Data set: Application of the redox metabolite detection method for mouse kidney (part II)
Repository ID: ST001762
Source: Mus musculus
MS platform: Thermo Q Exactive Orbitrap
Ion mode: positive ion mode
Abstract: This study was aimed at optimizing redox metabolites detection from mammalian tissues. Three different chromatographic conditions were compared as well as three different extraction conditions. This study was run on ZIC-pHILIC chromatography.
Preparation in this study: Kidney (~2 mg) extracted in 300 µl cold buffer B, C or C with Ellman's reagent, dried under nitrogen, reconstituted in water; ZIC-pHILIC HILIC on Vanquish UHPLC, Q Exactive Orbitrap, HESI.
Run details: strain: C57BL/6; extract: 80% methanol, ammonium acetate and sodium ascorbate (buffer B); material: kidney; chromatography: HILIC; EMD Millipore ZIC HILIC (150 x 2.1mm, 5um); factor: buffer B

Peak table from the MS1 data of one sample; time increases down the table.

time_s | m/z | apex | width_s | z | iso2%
142 | 245.186 | 2.5e5 | 7 | - | -
142 | 73.065 | 2.3e5 | 10 | - | -
142 | 309.129 | 2.2e5 | 6 | - | -
142 | 326.108 | 1.9e5 | 7 | - | -
142 | 801.681 | 1.9e5 | 24 | - | -
142 | 180.159 | 1.8e5 | 9 | - | -
142 | 185.165 | 1.8e5 | 30 | - | -
142 | 275.124 | 1.7e5 | 10 | - | -
142 | 388.306 | 1.6e5 | 9 | - | -
142 | 132.102 | 1.5e5 | 19 | - | -
144 | 309.165 | 2.7e5 | 6 | - | -
144 | 130.050 | 2.6e5 | 7 | - | -
144 | 90.066 | 2.0e5 | 18 | - | -
144 | 159.149 | 1.9e5 | 21 | - | -
144 | 144.138 | 1.5e5 | 59 | - | -
144 | 206.066 | 1.3e5 | 15 | - | -
145 | 236.076 | 3.5e5 | 15 | - | -
145 | 256.117 | 2.8e5 | 6 | - | -
145 | 300.201 | 2.8e5 | 6 | - | -
145 | 517.430 | 2.4e5 | 196 | - | -
145 | 384.274 | 2.0e5 | 7 | - | -
145 | 221.153 | 2.0e5 | 10 | - | -
145 | 216.069 | 2.0e5 | 9 | - | -
145 | 270.089 | 1.9e5 | 9 | - | -
145 | 380.119 | 1.8e5 | 7 | - | -
145 | 211.169 | 1.1e5 | 44 | - | -
147 | 314.232 | 4.3e5 | 6 | - | -
147 | 181.079 | 3.1e5 | 10 | - | -
147 | 318.227 | 3.0e5 | 7 | - | -
147 | 206.081 | 2.9e5 | 6 | - | -
147 | 248.113 | 2.6e5 | 6 | - | -
147 | 274.092 | 2.2e5 | 9 | - | -
147 | 223.169 | 2.1e5 | 12 | - | -
147 | 350.108 | 2.0e5 | 6 | - | -
147 | 282.118 | 1.9e5 | 18 | - | -
147 | 116.107 | 1.8e5 | 43 | - | -
147 | 448.290 | 1.7e5 | 10 | - | -
147 | 143.107 | 1.6e5 | 95 | - | -
147 | 416.373 | 1.4e5 | 28 | - | -
148 | 287.232 | 3.7e5 | 6 | - | -
148 | 221.065 | 3.3e5 | 7 | - | -
148 | 205.041 | 3.1e5 | 12 | - | -
148 | 143.034 | 2.6e5 | 7 | - | -
148 | 220.082 | 2.2e5 | 10 | - | -
148 | 174.058 | 2.1e5 | 9 | - | -
148 | 274.183 | 1.9e5 | 7 | - | -
148 | 309.253 | 1.3e5 | 10 | - | -
148 | 754.536 | 1.2e5 | 12 | - | -
150 | 369.352 | 1.6e5 | 38 | - | -
150 | 169.134 | 8.7e4 | 22 | - | -
151 | 725.558 | 3.3e5 | 40 | - | -
151 | 100.076 | 1.8e5 | 58 | - | -
151 | 128.107 | 1.7e5 | 56 | - | -
151 | 214.071 | 1.6e5 | 33 | - | -
151 | 386.136 | 1.3e5 | 15 | - | -
151 | 774.600 | 1.2e5 | 7 | - | -
151 | 286.201 | 1.1e5 | 10 | - | -
153 | 226.099 | 4.0e5 | 13 | - | -
153 | 195.057 | 3.7e5 | 16 | - | -
153 | 254.058 | 2.6e5 | 18 | - | -
153 | 177.047 | 2.5e5 | 9 | - | -
153 | 418.144 | 1.8e5 | 9 | - | -
153 | 185.092 | 1.7e5 | 9 | - | -
153 | 238.106 | 1.5e5 | 9 | - | -
153 | 197.054 | 1.4e5 | 12 | - | -
153 | 844.524 | 1.1e5 | 9 | - | -
154 | 221.095 | 2.8e5 | 9 | - | -
154 | 209.073 | 2.6e5 | 16 | - | -
154 | 192.033 | 1.2e5 | 31 | - | -
156 | 221.199 | 1.8e5 | 22 | - | -
156 | 228.096 | 1.3e5 | 7 | - | -
156 | 746.569 | 9.8e4 | 18 | - | -
156 | 835.665 | 9.7e4 | 6 | - | -
157 | 226.071 | 2.6e5 | 18 | - | -
157 | 172.170 | 1.1e5 | 55 | - | -
157 | 169.122 | 1.0e5 | 18 | - | -
157 | 242.085 | 1.0e5 | 12 | - | -
157 | 177.112 | 9.7e4 | 9 | - | -
159 | 242.094 | 3.7e5 | 21 | - | -
159 | 267.118 | 1.5e5 | 7 | - | -
159 | 155.045 | 1.5e5 | 7 | - | -
159 | 254.075 | 1.2e5 | 13 | - | -
159 | 90.066 | 8.9e4 | 10 | - | -
159 | 103.131 | 7.2e4 | 16 | - | -
160 | 190.053 | 2.5e5 | 15 | - | -
160 | 793.561 | 2.0e5 | 16 | - | -
160 | 163.087 | 1.4e5 | 10 | - | -
160 | 272.076 | 1.3e5 | 10 | - | -
160 | 244.091 | 1.2e5 | 21 | - | -
160 | 90.409 | 7.7e4 | 10 | - | -
161 | 240.060 | 3.9e5 | 22 | - | -
161 | 171.102 | 3.9e5 | 15 | - | -
161 | 221.125 | 3.7e5 | 18 | - | -
161 | 181.026 | 2.5e5 | 10 | - | -
161 | 221.024 | 2.1e5 | 16 | - | -
161 | 790.622 | 1.6e5 | 19 | - | -
161 | 216.050 | 1.5e5 | 13 | - | -
161 | 204.050 | 1.4e5 | 16 | - | -
161 | 232.081 | 1.4e5 | 7 | - | -
161 | 117.139 | 1.3e5 | 140 | - | -
